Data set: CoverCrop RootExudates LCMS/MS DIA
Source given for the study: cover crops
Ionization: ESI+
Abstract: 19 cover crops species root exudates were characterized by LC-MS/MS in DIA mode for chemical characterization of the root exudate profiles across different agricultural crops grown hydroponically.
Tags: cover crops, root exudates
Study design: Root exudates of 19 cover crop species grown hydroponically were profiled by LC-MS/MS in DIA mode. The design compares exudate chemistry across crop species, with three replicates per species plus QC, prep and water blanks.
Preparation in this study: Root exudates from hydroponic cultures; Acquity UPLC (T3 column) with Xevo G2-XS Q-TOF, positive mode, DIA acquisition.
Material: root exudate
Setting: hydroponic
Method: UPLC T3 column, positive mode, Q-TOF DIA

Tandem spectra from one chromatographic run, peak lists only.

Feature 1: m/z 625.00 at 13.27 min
594.393 5
442.301 4
441.297 16
367.376 5
366.373 20
341.361 22
340.357 100
285.299 4
284.295 24
279.093 8
201.047 8
149.024 7
100.076 5

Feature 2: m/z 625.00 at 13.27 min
595.397 3
594.394 9
443.332 3
442.301 7
441.298 28
367.377 9
366.373 35
341.361 23
340.358 100
285.298 7
284.295 40
281.191 4
279.094 13
211.113 5
201.047 14
149.024 12
100.076 8

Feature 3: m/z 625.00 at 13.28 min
595.397 7
594.393 17
443.334 6
442.301 13
441.298 50
367.377 14
366.373 59
341.361 20
340.357 100
285.299 10
284.295 63
281.190 8
279.094 25
211.112 10
210.149 5
201.047 25
149.024 20
100.076 14

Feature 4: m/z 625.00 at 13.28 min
595.398 14
594.394 32
443.332 13
442.302 25
441.298 100
367.377 20
366.373 88
341.362 21
340.358 95
285.299 15
284.295 96
281.191 18
279.094 53
211.112 20
210.150 14
201.047 57
149.023 42
100.076 30

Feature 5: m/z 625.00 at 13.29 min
594.394 28
443.333 12
442.302 25
441.298 100
367.378 13
366.374 55
340.358 40
295.171 11
284.295 56
281.190 23
279.094 53
211.112 21
210.149 12
201.047 59
149.023 45
124.087 11
117.092 13
100.076 32

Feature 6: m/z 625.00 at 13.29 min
617.362 18
594.393 22
443.332 12
442.301 24
441.298 100
366.373 36
340.358 19
284.295 32
281.191 28
279.174 11
279.094 64
211.112 24
201.047 71
175.133 11
149.024 46
124.087 12
117.092 15
100.076 37

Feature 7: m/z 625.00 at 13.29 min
617.360 20
594.393 16
443.334 14
442.302 23
441.298 100
366.373 31
340.359 12
295.171 12
284.296 14
281.190 33
280.098 12
279.094 73
211.112 29
201.046 70
149.023 51
124.087 12
117.092 13
100.076 39

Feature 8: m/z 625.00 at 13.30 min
617.360 30
594.393 13
443.332 15
442.303 25
441.298 100
366.373 44
349.348 17
295.171 15
281.190 42
279.175 13
279.094 69
211.112 33
201.047 63
175.134 16
149.024 56
124.087 13
117.092 17
100.076 42

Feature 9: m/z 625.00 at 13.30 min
617.362 40
443.334 20
442.301 26
441.297 99
367.376 17
366.374 77
349.346 36
331.337 25
281.190 57
279.177 19
279.094 100
211.112 47
201.047 94
149.023 65
135.117 19
117.091 19
100.076 59
95.086 22

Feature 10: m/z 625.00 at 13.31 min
617.361 31
442.302 21
441.298 96
367.377 23
366.373 94
349.347 45
331.336 33
281.190 64
279.176 21
279.094 95
211.112 42
201.047 100
149.024 65
135.117 22
121.102 24
100.076 59
97.102 24
95.086 25

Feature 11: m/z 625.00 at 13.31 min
617.359 24
443.332 20
441.297 85
367.377 22
366.373 100
349.346 47
331.336 34
281.190 62
279.176 21
279.093 82
211.112 46
201.046 90
149.023 54
135.117 28
121.101 23
100.076 54
97.102 24
95.086 25

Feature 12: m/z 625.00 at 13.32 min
441.298 71
366.374 95
349.348 43
331.336 32
281.191 48
279.094 91
211.112 33
201.047 74
149.023 50
117.092 27
100.076 100
97.101 44
95.085 36
83.086 58
81.070 39
71.086 36
69.070 47
58.029 31

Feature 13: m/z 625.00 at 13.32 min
443.332 21
442.303 21
441.298 81
366.373 79
349.348 37
331.336 27
281.190 67
279.094 94
211.112 50
201.046 100
175.133 23
149.023 69
135.117 25
124.087 19
117.091 22
100.076 56
97.101 19
95.085 20

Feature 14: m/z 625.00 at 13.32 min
621.428 15
443.332 20
442.302 22
441.298 91
366.373 50
349.346 24
331.337 20
281.191 63
280.098 18
279.176 18
279.094 100
211.112 53
201.047 96
175.133 19
149.024 72
124.087 17
117.091 23
100.076 55

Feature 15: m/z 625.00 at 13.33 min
621.425 17
443.333 22
442.302 21
441.298 97
366.373 33
318.225 21
295.172 17
281.190 63
280.099 17
279.175 21
279.094 95
211.112 55
201.047 100
175.133 23
149.024 84
124.088 19
117.092 24
100.076 61

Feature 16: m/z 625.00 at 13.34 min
621.425 14
443.333 19
442.302 17
441.298 79
344.297 13
318.225 27
281.190 51
279.176 15
279.094 92
233.175 14
211.112 45
201.047 100
175.133 21
149.024 74
133.086 14
124.087 16
117.092 24
100.076 56

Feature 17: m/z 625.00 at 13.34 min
493.351 25
443.333 21
442.302 19
441.298 87
344.297 18
327.253 18
318.226 28
281.189 56
280.096 17
279.094 97
233.175 18
211.112 52
201.047 100
175.133 23
149.024 80
124.087 17
117.091 21
100.076 56

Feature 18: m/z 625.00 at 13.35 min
621.428 20
617.361 16
605.358 19
493.349 36
443.335 21
442.301 18
441.298 83
344.295 22
327.253 34
318.225 24
281.190 57
279.093 93
211.112 55
201.046 100
175.133 21
149.024 71
117.091 22
100.076 53

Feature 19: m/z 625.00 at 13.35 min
621.430 23
617.360 18
605.365 23
493.350 56
443.332 21
441.298 71
344.295 23
327.253 52
281.190 64
279.094 100
233.176 17
211.112 66
201.047 97
175.134 24
149.023 65
124.087 17
117.091 24
100.076 55

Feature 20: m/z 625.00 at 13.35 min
621.429 27
617.360 19
605.363 28
494.354 23
493.349 85
443.333 19
442.303 19
441.299 71
344.296 19
327.253 75
281.190 72
279.094 94
211.112 66
201.047 100
175.133 19
149.023 66
117.092 21
100.076 53

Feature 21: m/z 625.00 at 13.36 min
621.430 32
617.361 19
605.361 22
494.355 30
493.350 95
443.334 20
441.298 66
327.253 96
297.185 22
281.191 76
279.094 100
227.201 19
211.112 78
201.047 98
175.134 17
149.024 62
117.091 20
100.076 49

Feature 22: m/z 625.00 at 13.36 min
621.430 34
617.362 15
605.363 20
494.356 28
493.350 100
443.334 17
441.298 57
327.254 94
297.185 22
281.190 73
279.094 80
227.201 18
211.112 69
201.047 84
175.134 16
149.023 44
117.091 17
100.076 45

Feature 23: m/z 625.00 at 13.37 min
621.431 43
617.362 17
605.363 20
494.355 35
493.350 100
443.332 17
441.298 60
327.253 100
297.186 33
281.190 86
279.093 97
227.200 22
211.112 82
201.047 97
175.134 20
149.024 49
117.091 17
100.076 49

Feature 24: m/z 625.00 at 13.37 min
621.431 54
617.360 23
501.377 20
494.355 31
493.350 92
443.333 22
441.298 64
327.253 88
297.185 34
281.190 98
279.094 98
227.201 23
211.112 90
201.046 100
175.133 19
149.024 50
117.092 21
100.076 57

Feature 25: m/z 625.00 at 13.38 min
621.432 49
617.360 25
493.351 51
443.334 20
441.298 47
337.178 21
327.253 56
297.185 36
281.190 91
280.098 18
279.094 100
269.191 19
227.201 19
211.112 88
201.046 95
149.024 39
117.091 20
100.076 49

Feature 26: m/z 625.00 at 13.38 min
621.432 50
617.363 36
493.351 26
443.335 20
441.298 46
337.178 30
327.253 36
297.185 44
282.195 19
281.190 99
279.094 100
269.191 24
227.202 20
211.112 81
201.047 97
149.024 40
117.091 19
100.076 58

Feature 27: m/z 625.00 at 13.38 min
621.432 53
617.360 45
443.333 20
441.299 47
337.178 36
327.254 20
315.196 21
297.185 49
281.190 93
279.094 98
269.191 29
227.201 21
227.108 19
211.112 79
201.046 100
149.023 41
117.092 20
100.076 63

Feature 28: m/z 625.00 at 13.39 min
621.432 50
617.360 43
443.334 22
441.298 33
337.178 34
315.196 23
297.185 52
281.191 95
280.097 18
279.094 100
269.191 30
227.202 24
227.108 19
211.112 74
201.047 100
149.024 33
117.091 17
100.076 53

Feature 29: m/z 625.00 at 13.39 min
621.430 47
618.363 17
617.362 44
443.334 18
441.298 28
337.178 33
315.197 21
297.185 47
281.190 82
279.094 100
269.191 28
227.201 31
211.112 68
201.047 100
149.023 33
133.088 16
124.087 17
100.076 65

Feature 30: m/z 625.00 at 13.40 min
621.431 44
617.360 30
443.334 19
441.298 25
337.178 27
315.197 16
297.185 43
281.190 69
280.098 16
279.094 100
269.190 25
227.201 38
211.112 59
201.046 90
149.024 29
124.087 16
117.091 15
100.076 64

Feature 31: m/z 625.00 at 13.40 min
621.431 54
617.363 22
443.334 18
441.299 24
337.178 16
297.186 36
281.191 59
280.098 17
279.094 100
269.192 19
227.201 39
211.112 49
201.047 98
175.134 15
149.024 30
124.088 18
117.091 16
100.076 59

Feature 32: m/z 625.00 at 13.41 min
622.437 14
621.432 47
443.335 15
441.300 20
297.185 27
295.172 13
281.190 38
280.098 16
279.175 15
279.094 89
227.201 30
211.112 34
201.047 100
175.133 13
149.024 27
133.087 13
124.087 14
100.076 58

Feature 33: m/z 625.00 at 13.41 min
622.436 16
621.430 59
443.334 18
441.299 21
297.185 29
295.171 16
281.191 33
280.098 16
279.176 18
279.094 100
227.201 31
227.108 15
211.112 34
201.046 98
149.024 29
124.087 15
117.091 14
100.076 62

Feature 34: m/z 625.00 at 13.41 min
622.435 20
621.431 66
443.335 19
441.299 22
297.186 24
295.171 17
281.190 35
280.097 14
279.175 20
279.094 95
227.200 25
211.112 36
201.047 100
149.024 30
133.087 15
124.088 17
117.091 18
100.076 67

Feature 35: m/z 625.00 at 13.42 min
622.433 17
621.432 59
443.334 16
441.298 15
297.186 22
295.172 17
281.191 26
280.098 17
279.094 100
227.201 20
211.112 28
201.047 95
175.133 14
149.024 22
133.086 13
124.087 15
117.091 14
100.076 58

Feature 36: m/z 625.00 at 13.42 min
622.436 17
621.433 60
443.334 19
441.300 17
297.185 15
295.171 17
281.191 27
280.097 13
279.176 17
279.094 95
227.201 27
211.112 29
201.047 100
149.024 19
133.088 14
124.088 17
117.092 14
100.076 59

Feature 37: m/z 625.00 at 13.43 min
622.437 19
621.432 56
443.333 18
441.299 15
327.254 12
295.170 17
281.191 25
280.097 16
279.176 14
279.094 100
227.201 32
211.113 28
201.047 84
175.133 12
149.024 21
133.087 16
124.087 14
100.076 66

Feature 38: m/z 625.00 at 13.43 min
622.435 16
621.432 55
443.336 19
441.299 14
297.184 15
295.172 23
281.190 29
280.098 15
279.177 15
279.094 100
227.200 39
211.112 36
201.047 96
149.024 18
133.086 15
124.087 18
117.091 15
100.076 70

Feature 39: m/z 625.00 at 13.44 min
621.431 41
443.334 17
441.298 14
297.185 12
295.171 21
281.190 30
280.098 14
279.175 15
279.094 100
227.201 47
211.112 32
201.046 97
175.134 12
149.024 16
133.087 13
124.087 13
117.091 13
100.076 64

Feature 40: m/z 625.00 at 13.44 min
622.439 13
621.432 42
457.349 13
443.334 18
297.185 15
295.170 21
281.190 30
280.098 16
279.176 12
279.094 100
227.201 53
211.112 29
201.047 100
149.024 17
133.088 14
124.087 17
117.091 15
100.076 71

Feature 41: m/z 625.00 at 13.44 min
621.429 30
545.402 11
457.350 13
443.333 17
297.185 13
295.170 19
281.190 29
280.097 17
279.093 99
227.201 47
211.112 30
201.047 100
175.133 12
149.024 14
133.087 14
124.087 16
117.091 13
100.076 70

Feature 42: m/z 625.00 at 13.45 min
621.432 21
457.349 13
443.334 17
297.186 14
295.170 18
283.176 12
281.190 28
280.097 14
279.094 98
227.201 34
211.112 28
201.047 100
175.133 13
149.024 16
133.086 12
124.087 16
117.091 11
100.076 64

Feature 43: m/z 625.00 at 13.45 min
621.430 25
545.401 13
443.334 19
297.186 13
295.171 21
281.190 37
280.098 17
279.175 13
279.094 100
227.200 28
211.112 31
201.046 98
175.133 12
149.024 15
133.086 14
124.086 16
117.091 15
100.076 71

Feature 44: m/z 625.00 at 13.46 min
621.432 20
457.350 11
443.333 16
297.186 15
295.171 18
281.191 35
280.097 15
279.175 11
279.094 91
227.201 23
211.112 28
201.047 100
175.132 12
149.024 14
133.086 13
124.087 17
117.091 16
100.076 66

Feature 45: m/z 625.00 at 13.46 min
621.431 28
545.403 14
443.334 19
297.185 15
295.172 19
281.190 45
280.099 18
279.177 15
279.094 100
227.201 30
211.112 33
201.047 98
175.133 14
149.025 15
133.086 15
124.087 17
117.092 16
100.076 73

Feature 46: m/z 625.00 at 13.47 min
621.431 20
587.350 11
457.350 11
443.335 15
297.186 13
295.171 13
281.191 41
280.097 16
279.175 12
279.094 99
227.201 35
211.112 32
201.047 100
175.132 11
133.087 14
124.088 14
117.091 14
100.076 62

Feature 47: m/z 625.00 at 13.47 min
621.432 23
601.366 11
587.350 13
534.431 12
443.335 18
297.186 18
295.171 16
281.191 44
280.099 14
279.094 92
227.201 44
211.112 37
201.047 100
175.134 16
133.087 15
124.088 15
117.091 15
100.076 73

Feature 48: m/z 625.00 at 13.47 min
621.429 22
601.367 16
587.353 17
565.369 15
534.430 16
443.335 17
297.186 17
295.171 19
281.190 51
280.098 15
279.175 15
279.093 100
227.201 58
211.112 44
201.047 99
175.132 15
117.091 18
100.076 76

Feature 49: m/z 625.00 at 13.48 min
621.429 21
601.367 20
587.351 17
565.370 17
534.429 17
443.335 17
297.186 20
295.170 16
281.191 47
280.098 17
279.094 100
227.201 50
211.112 49
201.047 99
175.133 16
133.087 16
117.091 17
100.076 71

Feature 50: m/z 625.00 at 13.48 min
621.434 17
617.360 18
601.367 22
565.370 16
534.432 22
443.335 17
297.185 18
295.170 18
281.191 52
280.097 18
279.094 100
227.201 50
211.112 52
201.047 100
175.133 16
117.091 19
100.076 68
98.985 16

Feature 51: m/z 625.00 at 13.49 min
617.362 24
601.367 24
534.431 30
443.334 20
297.185 21
295.171 18
281.190 51
280.098 18
279.094 97
227.201 41
211.112 59
201.047 100
175.133 16
133.087 15
124.087 16
117.092 18
100.076 73
98.985 21

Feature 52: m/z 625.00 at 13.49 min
617.358 26
601.365 19
534.431 30
457.347 16
443.334 16
297.184 19
295.170 18
281.190 53
279.094 82
227.202 30
211.112 56
210.150 13
201.047 100
175.133 18
133.087 14
117.091 18
100.076 67
98.985 26

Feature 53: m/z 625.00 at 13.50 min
617.361 29
601.366 18
534.431 41
457.349 20
443.336 17
297.184 21
295.170 20
281.190 56
280.098 16
279.094 95
227.201 20
211.112 62
201.047 100
175.133 16
133.087 16
117.091 20
100.076 77
98.985 35

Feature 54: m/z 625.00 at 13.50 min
617.361 27
591.403 14
534.431 42
457.347 19
443.334 18
297.186 26
295.170 22
281.190 43
280.097 16
279.094 98
227.201 20
211.112 54
201.047 100
175.133 17
124.088 15
117.091 19
100.076 73
98.984 39

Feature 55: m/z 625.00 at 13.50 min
617.359 21
535.435 16
534.430 53
457.346 16
443.334 19
297.185 25
295.171 21
281.190 40
280.099 18
279.094 100
227.200 21
211.112 49
201.047 99
175.133 20
124.087 16
117.091 23
100.076 79
98.985 38

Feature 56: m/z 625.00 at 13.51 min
535.434 15
534.431 49
457.348 13
443.334 15
297.185 27
295.173 17
281.190 32
280.098 16
279.094 100
233.176 13
227.200 29
211.112 41
201.047 93
175.133 15
133.088 16
117.092 21
100.076 63
98.985 31

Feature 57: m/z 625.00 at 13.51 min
535.434 16
534.432 56
457.348 16
443.336 17
297.185 26
281.192 31
280.097 16
279.094 100
233.177 13
227.201 36
211.112 37
201.047 99
175.134 19
133.087 14
124.087 13
117.092 22
100.076 70
98.984 22

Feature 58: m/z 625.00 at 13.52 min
535.435 19
534.431 61
457.348 14
443.336 18
297.185 31
281.191 27
280.097 15
279.176 15
279.094 100
233.176 16
227.201 46
211.112 36
201.047 96
175.134 19
133.087 19
117.091 25
100.076 77
98.985 18

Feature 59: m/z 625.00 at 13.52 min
535.436 15
534.431 52
443.335 16
313.182 15
297.185 27
295.173 14
281.191 27
280.098 14
279.094 94
233.175 14
227.201 42
211.113 32
201.047 100
175.133 21
133.086 15
124.087 14
117.092 21
100.076 74

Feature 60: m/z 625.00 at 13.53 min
535.436 15
534.432 46
457.350 11
443.336 16
297.186 27
281.191 24
280.098 16
279.176 11
279.095 100
233.175 13
227.202 33
211.113 27
201.047 92
175.134 19
133.087 16
124.088 12
117.092 20
100.076 65
